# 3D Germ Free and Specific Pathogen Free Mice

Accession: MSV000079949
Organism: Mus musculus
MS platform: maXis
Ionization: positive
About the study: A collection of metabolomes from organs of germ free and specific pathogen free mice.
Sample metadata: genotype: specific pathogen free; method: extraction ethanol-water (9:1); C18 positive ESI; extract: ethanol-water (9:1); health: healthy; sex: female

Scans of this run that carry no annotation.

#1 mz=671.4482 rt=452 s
#1 184.0722;19
#2 319.2260;13
#3 320.2249;6
#4 347.2195;100
#5 348.2202;24
#6 349.2283;8
#7 373.2328;11
#8 374.2375;7
#9 375.2505;13
#10 609.3184;4

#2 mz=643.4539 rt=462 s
#1 125.0002;11
#2 137.0913;10
#3 147.9825;11
#4 161.1329;12
#5 172.0836;9
#6 184.0716;51
#7 185.0764;11
#8 240.1414;11
#9 265.2519;9
#10 275.0566;12
#11 277.1077;11
#12 291.1256;11
#13 294.0737;10
#14 315.1963;9
#15 319.2227;74
#16 319.2650;11
#17 320.2262;13
#18 321.2383;13
#19 329.1102;10
#20 333.2386;17
#21 342.2168;11
#22 342.2904;9
#23 344.2313;9
#24 347.2196;100
#25 348.2249;50
#26 349.2276;10
#27 541.2792;10
#28 583.3708;10

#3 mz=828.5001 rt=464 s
#1 49.0701;9
#2 73.9931;9
#3 104.1059;7
#4 147.0821;7
#5 159.0843;7
#6 183.0594;9
#7 184.0724;100
#8 185.0764;10
#9 273.1445;7
#10 320.1956;8
#11 327.2233;8
#12 340.2890;11
#13 407.2287;8
#14 441.1831;8
#15 449.3288;8
#16 475.3347;8
#17 515.3880;7
#18 652.4580;11
#19 669.4648;8
#20 673.4200;9
#21 687.4782;10
#22 689.4919;11
#23 748.4570;7
#24 794.4875;8
#25 812.5335;10
#26 826.4813;8
#27 826.9807;7
#28 828.5048;9

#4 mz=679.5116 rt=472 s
#1 184.0733;13
#2 351.2502;100
#3 352.2527;30

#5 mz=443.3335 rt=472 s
#1 85.0275;9
#2 109.1071;9
#3 114.0645;6
#4 123.0804;7
#5 125.0021;10
#6 138.1336;7
#7 161.1316;8
#8 184.0737;27
#9 185.0603;8
#10 185.0793;6
#11 187.1131;7
#12 189.0049;6
#13 197.1165;7
#14 202.0731;7
#15 219.1271;6
#16 237.9531;6
#17 243.9700;6
#18 244.0539;9
#19 251.1320;6
#20 253.1016;6
#21 269.0989;7
#22 313.2758;6
#23 329.1895;7
#24 396.9687;6
#25 412.9366;7
#26 419.2459;8
#27 441.3249;9
#28 443.3325;100

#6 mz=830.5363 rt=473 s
#1 113.0667;7
#2 135.0808;6
#3 168.0423;6
#4 184.0737;100
#5 185.0781;11
#6 215.1202;6
#7 220.0049;7
#8 234.1545;6
#9 270.1956;6
#10 274.1276;6
#11 333.2086;6
#12 339.2885;11
#13 389.2260;6
#14 404.2136;6
#15 431.8427;7
#16 489.3569;6
#17 529.4038;6
#18 539.3661;6
#19 650.5145;6
#20 673.4279;7
#21 693.4015;6
#22 739.2024;6
#23 771.4827;11
#24 792.4730;11
#25 810.4714;7
#26 810.5214;7
#27 828.5176;9
#28 830.5400;6

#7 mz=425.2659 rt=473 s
#1 95.0880;10
#2 102.0893;12
#3 116.9830;11
#4 125.0090;13
#5 130.0459;10
#6 131.1135;16
#7 133.0645;11
#8 149.0993;10
#9 163.0348;11
#10 166.0717;11
#11 169.0462;16
#12 180.9568;12
#13 181.0558;10
#14 184.0728;100
#15 197.1389;12
#16 201.0656;11
#17 204.0418;13
#18 219.2184;13
#19 239.0890;10
#20 240.1055;14
#21 248.0701;12
#22 261.1562;10
#23 261.2237;12
#24 285.9157;12
#25 287.2484;10
#26 302.1666;11
#27 324.3204;12
#28 388.2054;10

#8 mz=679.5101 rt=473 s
#1 95.0837;7
#2 104.1057;7
#3 162.1400;8
#4 184.0733;41
#5 186.0786;9
#6 191.9872;7
#7 263.1840;7
#8 292.2222;7
#9 328.9191;7
#10 342.2757;8
#11 346.2183;7
#12 347.1214;7
#13 347.2220;7
#14 348.2269;7
#15 348.7343;6
#16 351.2510;100
#17 352.2508;29
#18 357.2386;7
#19 387.3169;7
#20 396.2324;6
#21 497.3961;9
#22 498.3776;8
#23 621.3667;7
#24 676.3493;6
#25 677.3989;8
#26 677.4163;7
#27 677.4485;9
#28 677.9891;8

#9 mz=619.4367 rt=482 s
#1 111.1138;18
#2 127.0283;17
#3 155.0140;21
#4 184.0722;56
#5 193.1182;16
#6 202.0506;19
#7 203.1031;15
#8 241.9809;15
#9 243.2845;22
#10 260.0685;15
#11 263.2389;14
#12 297.1737;19
#13 307.2222;15
#14 343.1847;19
#15 347.2240;25
#16 363.2900;17
#17 375.1919;19
#18 375.2266;16
#19 383.1112;15
#20 463.3372;15
#21 475.2004;15
#22 477.3478;17
#23 478.3320;21
#24 481.3638;19
#25 482.3903;22
#26 530.2231;14
#27 564.2392;14
#28 619.4333;100

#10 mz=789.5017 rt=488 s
#1 80.9489;11
#2 81.0678;10
#3 82.9435;10
#4 98.9821;11
#5 111.1164;12
#6 137.1006;11
#7 145.1045;11
#8 164.0058;10
#9 178.9648;10
#10 184.0727;100
#11 185.0744;12
#12 215.1494;10
#13 279.3058;11
#14 313.2685;17
#15 317.0164;11
#16 377.2667;33
#17 383.2044;10
#18 391.2349;11
#19 407.2366;10
#20 435.2232;31
#21 436.2255;16
#22 437.1919;17
#23 508.7440;10
#24 527.4207;12
#25 550.3256;11
#26 629.4669;12
#27 633.5409;10
#28 771.5436;11

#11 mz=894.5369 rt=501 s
#1 105.1080;11
#2 125.0065;11
#3 125.1643;11
#4 184.0731;100
#5 201.1163;11
#6 218.1600;13
#7 342.3065;12
#8 343.3171;11
#9 386.2846;13
#10 404.2135;11
#11 421.2784;11
#12 505.2438;10
#13 551.3752;13
#14 560.2418;11
#15 587.5648;11
#16 707.4319;11
#17 808.4101;11
#18 810.5309;12
#19 833.4471;10
#20 834.4595;20
#21 835.7093;12
#22 860.5296;12
#23 874.4781;11
#24 876.4720;12
#25 878.5420;18
#26 880.4725;13
#27 892.5229;11
#28 892.5707;17

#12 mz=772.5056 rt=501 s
#1 104.1056;10
#2 117.0905;9
#3 121.1048;10
#4 179.1270;10
#5 184.0738;100
#6 195.1371;11
#7 254.9613;11
#8 261.2493;11
#9 269.1347;10
#10 273.2915;12
#11 321.1459;10
#12 321.2777;11
#13 374.9876;12
#14 389.2242;14
#15 391.2741;10
#16 391.3055;9
#17 407.2502;9
#18 417.3797;10
#19 433.2565;10
#20 437.3381;10
#21 453.2431;9
#22 472.2278;10
#23 511.3927;11
#24 573.3030;11
#25 613.4669;9
#26 615.4462;12
#27 651.5541;12
#28 754.4933;9

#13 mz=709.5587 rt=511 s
#1 69.0118;5
#2 95.0838;5
#3 173.1336;4
#4 184.0736;5
#5 193.8177;4
#6 232.8933;4
#7 303.1558;4
#8 350.2110;11
#9 350.2675;7
#10 351.2206;4
#11 352.2561;6
#12 353.2663;100
#13 353.3521;4
#14 354.2682;29
#15 355.1635;5
#16 355.2193;7
#17 355.2689;10
#18 357.2359;5
#19 368.7856;4
#20 379.2824;83
#21 380.2831;19
#22 381.2818;7
#23 394.2684;4
#24 399.2812;6
#25 520.6046;4
#26 523.4022;5

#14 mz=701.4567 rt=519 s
#1 99.0751;9
#2 124.9954;9
#3 131.0839;10
#4 184.0749;100
#5 185.0763;13
#6 255.2280;9
#7 286.8778;11
#8 313.2723;9
#9 320.1884;10
#10 332.0811;10
#11 333.2380;16
#12 335.2159;17
#13 341.3054;10
#14 345.2360;25
#15 349.2133;17
#16 349.2694;15
#17 362.0709;9
#18 379.2789;11
#19 391.2470;18
#20 472.9885;10
#21 517.3917;24
#22 518.3997;9
#23 641.3788;20
#24 678.4756;11
#25 697.4536;9
#26 699.3606;14
#27 699.4637;14
#28 701.4541;70

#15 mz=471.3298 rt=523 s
#1 109.1030;11
#2 110.9358;8
#3 139.1096;9
#4 177.0871;8
#5 181.1254;6
#6 184.0775;8
#7 205.1622;9
#8 250.2635;6
#9 251.0485;10
#10 252.9310;7
#11 307.1054;25
#12 333.2415;8
#13 341.3020;5
#14 348.2966;7
#15 363.1644;18
#16 364.1659;9
#17 422.2308;5
#18 425.2548;9
#19 425.3225;8
#20 468.3184;6
#21 469.3342;13
#22 469.4074;7
#23 471.3259;100

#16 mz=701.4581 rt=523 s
#1 107.0489;12
#2 122.9857;10
#3 155.0065;12
#4 159.0618;10
#5 177.1242;11
#6 184.0723;100
#7 185.0830;17
#8 217.9284;12
#9 220.8609;13
#10 223.1534;11
#11 227.2011;11
#12 293.2154;14
#13 295.1554;11
#14 333.2778;10
#15 337.2049;10
#16 345.1467;11
#17 353.2593;12
#18 379.3000;12
#19 391.2401;25
#20 403.3192;11
#21 415.1737;13
#22 421.1287;12
#23 428.2689;11
#24 498.2580;11
#25 653.4036;10
#26 699.3793;11
#27 699.4293;14
#28 701.4572;33

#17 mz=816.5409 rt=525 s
#1 86.0402;6
#2 106.8598;6
#3 119.0865;6
#4 184.0733;100
#5 185.0742;20
#6 186.0787;5
#7 191.0492;5
#8 191.0795;5
#9 194.1279;5
#10 202.1355;4
#11 217.2334;5
#12 275.1952;4
#13 298.1855;4
#14 299.1945;5
#15 317.2129;8
#16 341.3534;5
#17 378.2709;5
#18 585.4855;4
#19 655.4839;13
#20 657.5076;7
#21 672.4910;5
#22 675.5248;5
#23 729.5175;4
#24 754.4849;5
#25 796.5358;5
#26 814.5539;10
#27 816.5395;8
#28 816.5494;11

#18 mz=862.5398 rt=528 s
#1 86.1002;8
#2 95.0876;9
#3 119.0870;8
#4 184.0743;100
#5 185.0730;24
#6 197.0244;9
#7 205.1080;11
#8 257.1626;8
#9 263.1937;8
#10 341.3085;12
#11 413.2842;8
#12 473.3258;9
#13 508.2914;11
#14 615.4546;10
#15 657.5067;15
#16 673.4955;23
#17 675.5161;19
#18 676.5366;11
#19 841.5786;16
#20 842.5787;8
#21 854.5518;11
#22 855.5666;19
#23 856.5327;8
#24 856.5821;9
#25 857.5480;9
#26 859.5967;18
#27 860.5016;9
#28 860.5561;19

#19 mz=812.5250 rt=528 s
#1 83.8693;5
#2 86.0996;4
#3 90.9979;5
#4 96.8616;6
#5 100.0410;6
#6 104.1036;5
#7 121.0993;5
#8 123.0848;5
#9 180.1822;5
#10 184.0734;100
#11 185.0769;5
#12 187.1068;4
#13 187.1478;5
#14 195.1427;6
#15 217.1553;5
#16 340.2852;5
#17 341.3040;11
#18 376.3169;4
#19 478.3209;5
#20 481.3603;5
#21 629.4769;7
#22 655.4910;6
#23 671.4849;7
#24 672.5005;7
#25 673.4991;7
#26 750.6306;4
#27 810.5238;5
#28 812.5267;6

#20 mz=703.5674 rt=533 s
#1 117.0884;8
#2 121.0993;8
#3 125.0022;9
#4 134.8661;7
#5 140.0726;8
#6 168.0373;8
#7 175.1403;10
#8 182.0522;9
#9 184.0732;100
#10 184.1017;10
#11 185.0740;8
#12 186.0787;7
#13 296.8723;8
#14 311.2597;6
#15 335.2185;8
#16 340.1681;8
#17 348.2669;7
#18 360.2616;9
#19 369.2820;6
#20 386.7656;7
#21 443.0056;7
#22 543.4043;9
#23 620.9608;8
#24 651.3721;7
#25 669.8721;9
#26 700.4327;8
#27 701.4608;9
#28 701.5339;14

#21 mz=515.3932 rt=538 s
#1 67.0671;12
#2 141.0506;11
#3 146.9807;9
#4 185.0172;11
#5 224.2385;10
#6 232.0991;10
#7 238.0360;12
#8 239.2489;11
#9 256.2613;10
#10 257.2480;9
#11 261.0342;11
#12 265.0804;13
#13 266.0814;11
#14 294.9402;10
#15 309.1100;9
#16 330.2869;11
#17 353.2256;12
#18 376.0626;11
#19 389.1695;8
#20 398.1737;10
#21 404.7694;12
#22 421.2428;8
#23 429.2117;9
#24 455.2473;8
#25 460.3852;8
#26 475.4127;8
#27 513.5124;8
#28 515.3896;100

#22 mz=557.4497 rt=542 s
#1 106.0824;4
#2 117.0905;7
#3 205.1223;5
#4 220.8520;5
#5 223.1711;6
#6 227.0423;5
#7 244.1378;5
#8 257.1243;6
#9 277.1672;5
#10 301.2105;100
#11 301.2965;5
#12 302.2144;18
#13 304.0458;6
#14 304.1672;4
#15 305.2533;6
#16 309.1065;5
#17 331.1183;5
#18 347.3177;6
#19 366.2893;5
#20 367.1267;6
#21 373.2077;7
#22 390.1152;7
#23 410.1905;7
#24 411.2943;4
#25 443.1853;6
#26 495.3247;5
#27 497.2776;5
#28 519.3578;4

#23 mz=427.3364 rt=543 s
#1 103.0557;18
#2 105.0693;14
#3 111.0405;11
#4 120.0828;21
#5 144.9968;11
#6 163.1516;12
#7 166.0795;10
#8 179.1112;7
#9 213.1336;7
#10 229.1318;10
#11 233.0784;10
#12 235.0339;11
#13 236.2942;11
#14 269.0828;10
#15 271.2490;11
#16 281.2529;11
#17 302.0735;10
#18 303.6856;11
#19 304.9583;11
#20 311.2913;9
#21 318.2317;9
#22 324.3258;21
#23 325.3240;12
#24 355.2797;7
#25 371.1569;11
#26 385.2698;14
#27 390.8577;6
#28 427.3374;100

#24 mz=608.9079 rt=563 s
#1 84.0624;65
#2 87.0423;58
#3 98.9248;86
#4 186.1274;83
#5 197.1165;69
#6 200.1112;86
#7 203.1269;63
#8 216.9258;62
#9 229.1498;76
#10 236.1107;78
#11 255.2090;79
#12 258.1581;64
#13 261.1678;73
#14 315.1222;59
#15 326.3060;67
#16 344.3198;100
#17 347.0177;76
#18 347.3066;59
#19 354.3345;95
#20 374.2337;90
#21 424.0952;83
#22 442.9635;68
#23 481.7617;67
#24 558.2019;58
#25 568.9944;69
#26 569.1746;63
#27 605.4464;58
#28 608.9131;60

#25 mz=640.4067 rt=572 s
#1 87.0436;47
#2 129.8828;19
#3 133.0826;24
#4 145.0872;22
#5 161.0838;23
#6 161.1191;18
#7 190.9009;19
#8 197.1278;18
#9 200.1214;22
#10 203.1279;69
#11 205.1053;21
#12 207.0629;20
#13 229.1409;21
#14 233.1756;18
#15 261.1637;26
#16 279.1964;42
#17 316.2101;22
#18 333.1218;17
#19 357.2946;24
#20 359.2045;19
#21 374.1493;18
#22 399.2327;17
#23 428.2936;21
#24 457.1750;20
#25 475.2855;17
#26 520.5955;19
#27 584.3798;17
#28 640.4059;100

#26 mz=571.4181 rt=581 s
#1 95.0101;11
#2 95.0857;14
#3 102.0894;11
#4 183.0944;12
#5 184.8929;12
#6 242.2841;15
#7 284.2888;23
#8 284.8178;27
#9 295.0222;19
#10 303.2908;10
#11 307.1979;11
#12 312.2952;12
#13 312.3408;10
#14 313.3394;12
#15 325.3276;10
#16 382.0265;12
#17 439.3314;14
#18 455.3195;10
#19 467.0889;18
#20 550.5172;14
#21 554.4466;13
#22 567.2653;10
#23 568.5706;14
#24 568.8666;14
#25 569.3116;11
#26 569.3874;10
#27 569.5643;10
#28 571.4156;100

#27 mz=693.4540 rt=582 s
#1 158.1279;10
#2 171.0994;10
#3 174.8036;12
#4 184.0704;18
#5 211.0806;10
#6 233.1117;10
#7 240.0829;11
#8 306.9261;10
#9 321.2402;10
#10 327.1765;9
#11 343.1847;10
#12 359.3678;15
#13 368.3161;10
#14 375.1688;11
#15 437.2074;17
#16 439.2020;10
#17 505.3555;12
#18 551.3336;12
#19 553.3470;10
#20 607.3909;12
#21 609.4039;12
#22 650.4944;9
#23 675.3520;11
#24 687.4473;10
#25 690.5310;9
#26 691.4607;16
#27 691.5154;16
#28 693.4545;100

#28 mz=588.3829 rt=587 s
#1 99.0829;13
#2 129.0593;13
#3 132.1077;13
#4 133.0851;17
#5 135.1176;14
#6 146.9251;12
#7 158.1203;13
#8 174.1313;13
#9 184.8845;31
#10 223.1471;11
#11 242.8472;11
#12 253.1265;19
#13 275.9835;12
#14 317.2038;12
#15 326.7988;11
#16 327.1762;11
#17 337.2191;12
#18 353.2374;10
#19 397.2932;15
#20 406.7150;11
#21 451.2349;13
#22 539.2549;12
#23 544.8735;11
#24 565.3850;13
#25 565.9586;18
#26 569.3212;12
#27 574.6934;11
#28 588.3862;100

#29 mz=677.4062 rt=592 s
#1 140.9631;25
#2 158.0853;18
#3 182.9463;19
#4 200.1280;21
#5 233.0448;18
#6 241.0477;18
#7 311.2559;19
#8 318.0116;18
#9 325.9944;18
#10 421.2955;17
#11 439.2165;18
#12 449.3874;17
#13 449.7035;19
#14 452.9764;18
#15 475.3387;18
#16 495.2633;87
#17 495.3686;22
#18 496.2605;17
#19 551.3283;100
#20 552.3314;52
#21 607.3907;97
#22 607.4715;18
#23 608.3950;35
#24 639.0261;34
#25 663.4434;100
#26 675.4852;19
#27 675.6408;31
#28 677.4070;61

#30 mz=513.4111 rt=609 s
#1 107.0819;12
#2 143.0193;16
#3 152.0141;12
#4 158.0956;19
#5 170.9695;16
#6 172.9794;12
#7 208.8805;12
#8 226.1328;10
#9 245.1360;10
#10 283.2601;12
#11 284.2680;11
#12 292.8106;12
#13 318.1822;10
#14 318.7903;13
#15 321.0359;17
#16 329.8104;11
#17 343.2180;12
#18 345.0656;12
#19 347.1476;11
#20 350.8091;10
#21 369.7674;11
#22 393.6768;11
#23 399.2496;10
#24 424.2061;10
#25 429.2950;11
#26 457.3537;11
#27 461.2261;11
#28 513.4138;100

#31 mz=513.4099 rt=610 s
#1 109.1009;7
#2 150.0499;9
#3 169.0463;8
#4 181.9476;7
#5 204.9771;7
#6 211.2081;6
#7 242.8847;9
#8 252.0623;7
#9 252.8772;9
#10 256.2622;9
#11 257.2646;8
#12 263.2098;8
#13 283.2666;18
#14 309.8059;6
#15 338.1838;8
#16 361.1336;7
#17 371.1752;8
#18 381.7924;8
#19 382.8049;8
#20 435.1539;10
#21 453.7895;7
#22 455.9686;10
#23 470.3250;9
#24 471.7892;7
#25 477.8126;10
#26 487.8148;9
#27 487.9729;6
#28 513.4102;100

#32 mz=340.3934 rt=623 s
#1 80.9515;14
#2 106.0618;8
#3 111.0802;26
#4 111.1223;12
#5 122.0680;14
#6 184.8792;11
#7 209.0727;8
#8 250.9147;15
#9 282.1768;8
#10 284.3045;10
#11 287.1273;8
#12 287.1502;10
#13 296.3067;5
#14 296.3550;12
#15 297.2934;21
#16 324.2597;6
#17 338.3472;11
#18 340.3913;100

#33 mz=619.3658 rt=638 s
#1 107.9619;14
#2 115.0773;18
#3 158.9614;12
#4 158.9840;11
#5 196.9017;12
#6 210.9943;9
#7 242.2809;12
#8 243.2379;9
#9 284.8077;9
#10 284.8411;9
#11 285.0660;12
#12 294.9436;9
#13 300.7964;12
#14 303.9627;10
#15 329.7705;10
#16 417.2134;10
#17 436.9013;11
#18 446.7117;10
#19 452.8033;12
#20 559.5135;10
#21 572.4945;9
#22 573.3569;12
#23 574.3629;9
#24 578.9622;11
#25 616.5855;21
#26 617.3830;19
#27 617.4772;16
#28 619.3650;100

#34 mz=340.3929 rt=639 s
#1 93.0747;15
#2 107.0818;10
#3 140.0866;12
#4 153.9909;9
#5 154.1192;9
#6 157.0126;13
#7 237.0280;9
#8 282.1369;13
#9 296.3023;5
#10 297.2936;11
#11 337.2997;6
#12 340.3944;100

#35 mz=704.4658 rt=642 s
#1 81.0696;18
#2 87.0490;18
#3 99.0807;15
#4 177.1188;28
#5 190.9063;15
#6 206.1357;15
#7 233.1722;14
#8 241.1559;13
#9 287.1774;13
#10 291.2104;13
#11 308.3346;12
#12 308.8129;14
#13 310.9650;17
#14 313.1914;23
#15 316.2029;14
#16 329.2364;12
#17 337.2193;14
#18 344.2238;20
#19 353.1993;14
#20 368.7663;16
#21 371.2364;12
#22 373.1692;14
#23 392.9234;15
#24 429.2903;14
#25 501.8805;14
#26 518.2846;13
#27 567.4780;14
#28 704.4632;100

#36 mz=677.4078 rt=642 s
#1 86.0699;18
#2 87.0483;29
#3 136.0807;12
#4 139.0744;14
#5 176.0648;14
#6 178.0804;11
#7 190.8953;13
#8 203.1285;14
#9 211.0925;11
#10 216.9287;12
#11 254.0449;14
#12 256.9108;15
#13 284.8079;11
#14 290.9391;11
#15 369.3391;13
#16 417.2539;15
#17 452.7947;16
#18 525.3547;16
#19 544.9295;14
#20 568.8806;12
#21 609.2810;13
#22 621.4261;14
#23 633.1907;12
#24 652.9301;13
#25 673.4855;13
#26 674.5105;28
#27 675.4383;19
#28 677.4059;100

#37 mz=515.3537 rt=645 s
#1 180.9356;11
#2 199.9568;10
#3 216.9230;11
#4 230.9831;10
#5 264.8929;14
#6 284.2670;12
#7 286.9858;9
#8 297.1944;10
#9 312.7169;12
#10 313.9485;12
#11 326.8065;12
#12 363.7970;11
#13 372.1680;9
#14 379.1724;12
#15 379.2807;13
#16 380.8929;15
#17 385.2231;12
#18 393.2903;12
#19 397.8051;13
#20 408.7788;10
#21 426.8058;12
#22 426.8510;12
#23 469.3170;13
#24 470.3210;10
#25 470.3942;11
#26 490.0920;10
#27 512.3917;11
#28 515.3582;100

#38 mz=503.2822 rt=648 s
#1 83.0829;12
#2 135.0715;14
#3 164.9285;8
#4 210.9855;13
#5 248.9098;14
#6 252.8739;10
#7 269.9212;16
#8 286.1442;13
#9 307.8390;10
#10 334.2144;9
#11 338.9919;11
#12 343.1992;11
#13 357.1815;9
#14 361.1824;10
#15 379.1874;10
#16 399.2374;12
#17 411.2618;11
#18 432.0119;9
#19 437.1794;12
#20 443.3231;10
#21 457.2779;31
#22 496.7146;11
#23 501.2215;14
#24 501.3410;10
#25 501.3687;15
#26 501.4254;23
#27 501.4574;14
#28 503.2809;100

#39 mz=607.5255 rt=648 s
#1 107.9638;17
#2 117.0689;18
#3 163.0601;14
#4 163.1591;14
#5 171.0083;12
#6 175.1349;13
#7 202.9868;12
#8 217.0780;16
#9 232.7475;12
#10 232.8961;13
#11 233.2178;15
#12 238.9045;15
#13 242.8504;14
#14 254.1367;16
#15 268.8217;16
#16 289.9937;14
#17 299.2984;18
#18 310.3114;14
#19 371.1596;13
#20 409.4820;15
#21 501.2660;15
#22 552.5941;14
#23 558.4923;17
#24 604.4155;25
#25 605.0586;17
#26 605.3903;20
#27 605.4675;15
#28 607.5242;100

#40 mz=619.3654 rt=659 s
#1 107.9681;12
#2 158.9639;18
#3 168.0784;14
#4 204.9145;12
#5 216.9814;15
#6 255.1550;12
#7 263.1969;13
#8 307.3197;14
#9 310.3064;14
#10 313.1770;39
#11 313.2236;15
#12 315.1857;26
#13 317.8700;12
#14 318.1890;13
#15 366.7459;12
#16 368.9457;15
#17 418.2697;14
#18 430.2992;21
#19 499.1145;12
#20 539.9988;12
#21 553.3949;41
#22 553.4872;15
#23 554.3958;26
#24 554.4417;13
#25 560.5179;12
#26 573.3602;15
#27 617.4085;12
#28 619.3699;100

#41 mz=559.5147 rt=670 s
#1 115.0752;13
#2 141.0884;11
#3 164.0771;11
#4 168.0837;11
#5 184.8875;13
#6 222.9847;14
#7 226.1118;12
#8 226.9555;14
#9 259.1461;14
#10 279.1732;11
#11 280.1538;14
#12 284.8136;15
#13 303.1455;13
#14 323.1192;12
#15 374.1878;14
#16 392.9868;12
#17 393.0183;14
#18 393.0498;12
#19 406.0143;11
#20 457.3196;12
#21 473.2915;13
#22 514.3102;11
#23 515.3266;22
#24 516.3228;12
#25 555.8846;15
#26 556.3955;13
#27 557.4825;12
#28 559.5142;100

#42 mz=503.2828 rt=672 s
#1 104.9959;12
#2 138.9033;12
#3 140.9726;14
#4 161.0181;10
#5 176.0700;15
#6 184.8927;16
#7 185.8860;12
#8 191.0656;10
#9 213.0203;12
#10 223.0285;11
#11 232.8931;13
#12 298.8722;9
#13 313.1843;11
#14 333.8729;12
#15 354.2311;12
#16 399.2361;14
#17 411.2780;11
#18 413.0820;11
#19 414.4487;10
#20 447.3167;10
#21 457.2795;17
#22 458.2790;15
#23 499.9007;11
#24 501.3533;11
#25 501.3673;10
#26 501.3766;12
#27 501.4124;13
#28 503.2808;100

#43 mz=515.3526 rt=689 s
#1 134.9952;17
#2 156.1244;16
#3 158.9662;23
#4 169.0072;18
#5 176.0709;29
#6 177.0683;20
#7 208.9576;15
#8 227.0270;19
#9 250.9523;16
#10 253.0476;18
#11 255.2056;18
#12 256.2623;28
#13 256.9710;15
#14 257.2659;16
#15 292.9971;21
#16 309.8335;22
#17 343.2247;14
#18 350.0641;14
#19 367.1453;22
#20 395.3185;19
#21 411.2656;13
#22 440.8068;16
#23 469.1310;19
#24 470.2123;20
#25 473.2734;21
#26 513.3135;18
#27 513.4241;31
#28 515.3553;100

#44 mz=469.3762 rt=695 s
#1 96.9302;44
#2 132.9866;60
#3 134.0133;73
#4 135.0016;100
#5 150.0621;89
#6 162.9967;85
#7 163.0297;76
#8 184.8899;67
#9 205.0796;59
#10 210.0743;87
#11 217.1572;73
#12 222.1478;45
#13 233.0116;83
#14 242.8475;67
#15 246.9537;65
#16 253.0891;56
#17 285.1567;52
#18 286.0402;43
#19 286.9924;48
#20 287.1784;75
#21 289.0199;53
#22 304.1638;53
#23 342.2022;69
#24 371.2518;53
#25 383.2046;60
#26 423.2770;72
#27 447.1278;44
#28 466.5291;79

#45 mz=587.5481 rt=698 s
#1 90.9733;14
#2 98.9347;13
#3 120.0080;12
#4 120.9899;13
#5 132.9957;12
#6 142.0723;11
#7 145.0829;10
#8 150.0012;11
#9 150.9400;11
#10 181.9610;11
#11 206.8912;13
#12 216.9254;21
#13 226.9484;11
#14 230.7444;11
#15 253.2566;13
#16 268.8218;13
#17 281.0761;13
#18 281.8932;10
#19 313.0648;10
#20 314.8717;11
#21 324.9009;10
#22 367.2067;10
#23 384.1078;11
#24 405.9420;12
#25 427.1711;13
#26 487.8542;12
#27 543.0472;13
#28 587.5488;100

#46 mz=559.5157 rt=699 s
#1 86.1142;7
#2 101.0656;7
#3 154.0575;7
#4 158.9656;21
#5 165.1253;9
#6 173.8745;7
#7 174.9509;7
#8 176.9733;7
#9 178.0327;9
#10 188.0224;7
#11 190.9063;7
#12 202.9841;8
#13 216.9227;14
#14 218.9191;7
#15 226.9507;19
#16 242.2778;7
#17 253.0005;7
#18 288.8374;7
#19 301.1723;7
#20 344.2165;7
#21 371.1713;7
#22 389.2205;7
#23 394.9666;7
#24 413.3529;7
#25 448.1539;7
#26 463.2045;7
#27 473.3561;7
#28 559.5147;100

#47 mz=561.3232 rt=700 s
#1 104.9898;10
#2 134.0224;11
#3 135.0069;10
#4 176.0330;11
#5 230.8924;10
#6 238.9047;11
#7 238.9262;11
#8 242.8474;10
#9 247.1349;11
#10 286.8206;13
#11 296.8379;10
#12 322.9618;10
#13 347.8662;11
#14 350.1464;15
#15 392.1989;12
#16 404.2257;10
#17 404.8534;11
#18 434.2793;15
#19 471.3343;15
#20 476.3754;10
#21 486.3188;13
#22 515.3209;29
#23 531.3496;10
#24 557.0519;11
#25 558.5825;12
#26 559.3787;39
#27 559.5130;100
#28 561.3248;79

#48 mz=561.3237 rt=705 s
#1 63.0291;13
#2 90.9847;10
#3 101.0636;13
#4 158.9664;24
#5 162.0641;13
#6 163.0018;21
#7 218.9164;11
#8 221.0410;13
#9 244.8651;9
#10 253.0131;15
#11 261.0728;10
#12 268.8218;16
#13 270.9739;21
#14 310.3006;13
#15 334.9490;10
#16 337.9644;9
#17 372.8238;11
#18 373.2384;11
#19 429.1907;9
#20 489.2427;9
#21 513.4583;11
#22 515.3248;27
#23 540.0635;10
#24 559.3109;9
#25 559.3829;41
#26 559.4553;12
#27 559.5148;100
#28 561.3218;86

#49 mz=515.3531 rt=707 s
#1 125.1020;10
#2 129.0457;14
#3 133.1561;12
#4 140.9513;12
#5 150.9301;16
#6 158.9638;16
#7 177.0146;15
#8 180.1180;12
#9 218.1159;13
#10 218.9211;13
#11 226.9506;16
#12 245.0765;14
#13 252.8828;12
#14 256.2594;12
#15 261.1335;13
#16 306.1219;12
#17 308.7987;11
#18 318.8060;16
#19 319.0581;13
#20 363.8051;15
#21 383.1925;12
#22 433.2728;12
#23 449.3241;15
#24 471.2648;12
#25 471.3640;13
#26 513.3886;12
#27 513.4984;17
#28 515.3459;100

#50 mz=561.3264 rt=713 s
#1 120.9945;16
#2 135.0034;22
#3 136.9659;18
#4 140.0445;22
#5 158.9641;52
#6 162.0492;16
#7 162.9995;21
#8 184.9012;20
#9 242.2782;15
#10 245.0025;16
#11 251.0192;16
#12 253.0560;19
#13 281.2933;17
#14 282.2977;20
#15 289.0271;17
#16 301.2039;15
#17 334.8369;15
#18 356.1763;17
#19 369.2253;17
#20 493.3015;17
#21 507.3427;21
#22 515.3134;23
#23 520.3015;16
#24 521.0635;17
#25 536.5272;16
#26 559.3783;83
#27 559.5155;72
#28 561.3258;100

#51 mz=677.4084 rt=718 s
#1 100.1366;12
#2 106.9544;14
#3 132.9959;17
#4 158.0231;16
#5 175.0378;15
#6 176.0650;12
#7 185.9026;14
#8 210.0485;11
#9 231.1827;13
#10 265.1616;13
#11 306.8846;12
#12 307.1946;15
#13 324.9228;12
#14 329.3197;12
#15 345.1875;14
#16 346.8959;12
#17 391.7624;15
#18 413.1149;12
#19 439.2066;11
#20 450.9909;13
#21 458.8004;17
#22 505.2043;16
#23 505.2669;15
#24 511.3260;11
#25 609.9296;11
#26 618.8330;14
#27 675.8384;17
#28 677.4048;100
